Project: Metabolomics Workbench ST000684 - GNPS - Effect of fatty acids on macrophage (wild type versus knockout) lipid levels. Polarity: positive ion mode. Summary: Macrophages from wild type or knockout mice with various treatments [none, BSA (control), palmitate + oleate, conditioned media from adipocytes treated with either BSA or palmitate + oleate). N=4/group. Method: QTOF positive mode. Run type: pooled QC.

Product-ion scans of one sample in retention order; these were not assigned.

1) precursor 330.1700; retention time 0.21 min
- LARGE, over 25%: 91.054 149.021 205.083 313.140
- SMALL, up to 25%: 239.066 330.166

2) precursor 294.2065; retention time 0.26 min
- LARGE, over 25%: 161.094 203.104 221.114 277.177 294.203
- SMALL, up to 25%: 133.099 146.071 151.093 157.048 175.109 211.108 235.165 236.129 238.139 252.166 259.158 277.124 277.227

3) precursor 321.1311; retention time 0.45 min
- LARGE, over 25%: 321.133
- SMALL, up to 25%: 59.062 91.055 135.086 147.042 203.070 239.081 239.133 254.145 261.101 272.156 280.048 286.115 286.180 286.225 303.119 304.172 304.196

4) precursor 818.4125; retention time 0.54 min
- LARGE, over 25%: 387.181 415.213 432.239 818.413
- SMALL, up to 25%: 119.086 281.139 404.207

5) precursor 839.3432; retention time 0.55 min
- LARGE, over 25%: 425.137 453.168
- SMALL, up to 25%: 839.342

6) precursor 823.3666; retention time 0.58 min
- LARGE, over 25%: 409.164 437.195 823.371

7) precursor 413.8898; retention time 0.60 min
- LARGE, over 25%: 88.112 119.083 133.065 134.069 209.084 255.117 263.121 347.215 397.180 397.281
- SMALL, up to 25%: 279.131 341.193 353.181 354.164 372.975 379.217 397.216 397.301

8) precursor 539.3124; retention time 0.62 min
- LARGE, over 25%: 125.108 539.307
- SMALL, up to 25%: 123.088 124.098 261.116 437.180 438.195 519.174 519.219 522.303

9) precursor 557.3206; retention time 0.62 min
- LARGE, over 25%: 143.118 143.154 437.197 497.203 557.324
- SMALL, up to 25%: 279.151 363.119 363.137 371.230 372.236 453.163

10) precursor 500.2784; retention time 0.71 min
- LARGE, over 25%: 86.072 483.352 500.279
- SMALL, up to 25%: 86.098 89.060 132.140 133.086 157.160 177.111 201.185 230.249 327.196 359.251 371.226 447.332 464.380 465.359 483.216

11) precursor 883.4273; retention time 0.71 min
- LARGE, over 25%: 437.193 469.219 883.421

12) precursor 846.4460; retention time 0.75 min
- LARGE, over 25%: 415.212 432.239
- SMALL, up to 25%: 119.086 135.081 281.139 397.202 846.445

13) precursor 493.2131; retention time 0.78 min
- LARGE, over 25%: 451.165 493.208
- SMALL, up to 25%: 175.016 331.128 339.037 377.094 387.197 395.101 433.155 437.151

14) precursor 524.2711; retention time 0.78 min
- LARGE, over 25%: 451.165
- SMALL, up to 25%: 331.129 377.094 387.193 395.103 433.153 507.226

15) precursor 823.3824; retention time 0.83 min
- LARGE, over 25%: 409.175 437.194 823.379
- SMALL, up to 25%: 408.188 438.197 439.197

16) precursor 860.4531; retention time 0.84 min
- LARGE, over 25%: 429.228 446.255
- SMALL, up to 25%: 119.085 133.103 281.139 415.212 432.246 474.292

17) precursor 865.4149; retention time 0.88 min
- LARGE, over 25%: 437.193 451.205 865.421
- SMALL, up to 25%: 453.165

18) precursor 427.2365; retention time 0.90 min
- LARGE, over 25%: 427.236
- SMALL, up to 25%: 59.063 89.059 119.084 131.084 133.087 134.098 159.087 283.181 284.173 284.187 345.123 353.182 367.237 410.231 410.327

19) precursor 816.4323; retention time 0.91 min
- LARGE, over 25%: 251.128 385.200 415.212 816.424
- SMALL, up to 25%: 119.088 133.065 263.127 397.211 402.218 402.233 419.190 420.191 432.234 432.252 439.234 439.252 474.284 631.560

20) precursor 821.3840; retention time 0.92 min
- LARGE, over 25%: 407.183 437.194 821.390

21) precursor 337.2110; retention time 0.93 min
- LARGE, over 25%: 59.063 337.213
- SMALL, up to 25%: 133.062 144.095 157.101 159.114 187.109 254.149 279.094 319.248 320.222 320.280

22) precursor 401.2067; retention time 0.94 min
- LARGE, over 25%: 59.063 401.209
- SMALL, up to 25%: 88.113 89.115 119.086 133.064 187.107 234.120 296.948 334.246 341.088 341.104 345.134 366.313 383.245 384.187

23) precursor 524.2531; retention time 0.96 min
- LARGE, over 25%: 395.103 451.166
- SMALL, up to 25%: 331.131 377.092 387.193 433.156 507.227 524.255

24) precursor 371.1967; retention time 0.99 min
- LARGE, over 25%: 59.063 371.195
- SMALL, up to 25%: 119.085 133.060 142.078 157.099 159.113 173.126 175.012 175.023 185.134 221.152 242.253 268.262 275.273 315.136 321.245 354.277

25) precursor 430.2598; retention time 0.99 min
- LARGE, over 25%: 88.113 279.123 413.212 430.259
- SMALL, up to 25%: 115.074 119.083 133.066 251.126 333.308 350.327 357.153 363.252 377.287 381.291 395.188 395.301 413.248 413.287

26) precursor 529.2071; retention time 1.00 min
- LARGE, over 25%: 473.147 529.208
- SMALL, up to 25%: 89.062 133.086 274.272 371.225 372.220 409.176 468.796 469.159 512.385

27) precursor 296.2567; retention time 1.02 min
- LARGE, over 25%: 149.022 296.256
- SMALL, up to 25%: 121.026 205.085 279.160

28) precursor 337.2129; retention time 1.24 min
- LARGE, over 25%: 59.063 337.214
- SMALL, up to 25%: 216.948 279.094

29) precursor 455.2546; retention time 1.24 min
- LARGE, over 25%: 59.063 455.254
- SMALL, up to 25%: 119.085 279.125 283.177 284.182 395.154 397.205 397.304 414.267 437.281 438.356

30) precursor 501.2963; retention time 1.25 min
- LARGE, over 25%: 501.296
- SMALL, up to 25%: 59.063 102.129 119.085 135.082 419.181 484.238

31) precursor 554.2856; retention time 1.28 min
- LARGE, over 25%: 413.270 554.288
- SMALL, up to 25%: 354.274

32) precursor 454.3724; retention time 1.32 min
- LARGE, over 25%: 283.171 437.350 454.375
- SMALL, up to 25%: 89.061 133.085 177.110 184.072 255.133 393.237 401.303 401.346 413.245 413.274 419.316 419.351 434.902 436.287 437.296

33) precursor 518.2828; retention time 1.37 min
- LARGE, over 25%: 88.113 159.065 313.274 381.300 441.327 459.246
- SMALL, up to 25%: 86.097 119.087 135.078 146.979 415.218 427.209 483.383 501.343 501.367

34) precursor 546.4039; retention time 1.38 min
- LARGE, over 25%: 184.072 529.372
- SMALL, up to 25%: 89.060 121.063 124.999 133.085 165.093 177.111 247.207 291.231 335.258 403.235 426.155 485.201 528.341 529.253 529.282

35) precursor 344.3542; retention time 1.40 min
- LARGE, over 25%: 327.078 344.353
- SMALL, up to 25%: 98.985 174.992 215.023 251.003 251.047 273.253 277.217 291.264 295.224 303.143 309.244 309.278 327.004 327.201 327.251 327.289

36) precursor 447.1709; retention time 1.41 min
- LARGE, over 25%: 267.163 327.187 447.172
- SMALL, up to 25%: 59.065 147.118 158.997 223.048 259.010 279.113 335.046 365.114 387.202 387.240 387.270 389.157 391.111 412.284 429.398

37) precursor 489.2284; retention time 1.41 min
- LARGE, over 25%: 59.062 489.228
- SMALL, up to 25%: 105.073 119.084 120.088 282.142 369.164 383.143 392.340 409.180 413.300 415.211 416.218 429.132 429.220 429.260 472.278

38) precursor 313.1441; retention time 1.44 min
- LARGE, over 25%: 91.055 149.023 205.085 313.146
- SMALL, up to 25%: 121.025 239.070 268.262

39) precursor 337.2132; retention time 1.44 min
- LARGE, over 25%: 59.063 337.215
- SMALL, up to 25%: 295.201 319.268

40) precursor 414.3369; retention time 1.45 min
- LARGE, over 25%: 397.307 414.332
- SMALL, up to 25%: 119.085 121.065 133.063 161.134 215.178 253.195 271.155 271.209 283.244 379.301 397.199

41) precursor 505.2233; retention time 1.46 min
- LARGE, over 25%: 505.224
- SMALL, up to 25%: 59.063 363.278 364.259 364.294 391.351 408.360 422.197 422.250 445.198 470.344 487.200 487.286 487.348 488.229 488.311

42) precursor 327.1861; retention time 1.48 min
- LARGE, over 25%: 267.163
- SMALL, up to 25%: 95.083 98.984 152.060 174.992 187.222 215.023 233.037 250.999 251.050 268.163 295.224 309.192 309.237 327.190

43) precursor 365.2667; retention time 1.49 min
- LARGE, over 25%: 365.267
- SMALL, up to 25%: 59.063 88.117 149.023 151.096 205.088 209.099 279.172 282.124 282.142 283.145 320.291 323.193 323.236 333.242 347.262 347.276 347.296

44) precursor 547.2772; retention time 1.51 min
- LARGE, over 25%: 547.277
- SMALL, up to 25%: 59.063 119.086 133.083 184.074 185.076 269.129 383.147 403.239 404.237 425.157 427.162 487.279 488.281 529.351 529.378 530.372 545.535

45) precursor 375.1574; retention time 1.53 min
- LARGE, over 25%: 142.077 173.057 375.154
- SMALL, up to 25%: 59.065 97.076 157.100 225.088 228.259 229.936 256.964 274.174 293.210 294.215 326.242 357.164 358.221 358.229 358.268

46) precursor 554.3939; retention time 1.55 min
- LARGE, over 25%: 496.338
- SMALL, up to 25%: 184.072 413.303 478.330 554.394

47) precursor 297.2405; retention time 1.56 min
- LARGE, over 25%: 149.022 150.026 280.164
- SMALL, up to 25%: 205.084 206.089 265.218 279.220 297.242

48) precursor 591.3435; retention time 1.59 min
- LARGE, over 25%: 591.345
- SMALL, up to 25%: 59.062 115.093 301.138 312.253 313.173 531.410 533.341 533.371 574.389 574.409

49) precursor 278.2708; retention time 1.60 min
- LARGE, over 25%: 149.023 261.242
- SMALL, up to 25%: 71.087 89.060 98.974 107.069 158.011 205.085

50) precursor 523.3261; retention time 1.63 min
- LARGE, over 25%: 184.073 185.076
- SMALL, up to 25%: 125.000 478.222 505.350

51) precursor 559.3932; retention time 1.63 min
- LARGE, over 25%: 499.196
- SMALL, up to 25%: 59.062 177.116 281.139 281.281 283.217 292.155 372.230 373.218 373.239 374.225 374.244 411.314 457.141 457.164 524.416 542.258 542.430

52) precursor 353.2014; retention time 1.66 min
- LARGE, over 25%: 293.179
- SMALL, up to 25%: 294.179 353.199

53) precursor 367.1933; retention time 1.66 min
- LARGE, over 25%: 367.193
- SMALL, up to 25%: 59.063 88.077 88.112 89.116 105.001 119.013 152.014 191.038 192.044 219.069 231.067 271.095 280.096 301.148 308.149 325.212 350.203

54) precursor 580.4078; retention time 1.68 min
- LARGE, over 25%: 522.354 531.276 580.401
- SMALL, up to 25%: 119.085 149.095 184.073 301.141 302.145 411.184 497.094 504.346 539.142

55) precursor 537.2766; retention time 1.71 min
- LARGE, over 25%: 537.282
- SMALL, up to 25%: 59.062 60.064 183.038 184.041 229.002 230.007 417.161 435.169 436.174 436.267 437.197 477.200 477.245 478.213 492.231 495.231 520.142

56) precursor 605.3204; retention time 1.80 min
- LARGE, over 25%: 605.325
- SMALL, up to 25%: 59.063 88.113 129.099 177.122 301.139 303.152 326.269 327.179 349.223 456.337 485.119 501.214 501.245 545.201 569.216 570.371 588.351

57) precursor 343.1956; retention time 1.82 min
- LARGE, over 25%: 284.267 343.194
- SMALL, up to 25%: 163.074 283.263 301.143 302.142

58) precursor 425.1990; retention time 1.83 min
- LARGE, over 25%: 408.339 425.199
- SMALL, up to 25%: 89.059 133.082 133.089 134.096 155.010 239.149 240.152 302.288 343.186 365.176 375.329 407.344 408.260

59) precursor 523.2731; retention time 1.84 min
- LARGE, over 25%: 184.073 523.273
- SMALL, up to 25%: 59.062 104.108 185.078 235.146 258.115 343.193 359.188 436.190 463.140 463.277 463.303 478.231 505.346

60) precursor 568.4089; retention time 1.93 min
- LARGE, over 25%: 510.357
- SMALL, up to 25%: 184.072 492.345 568.408
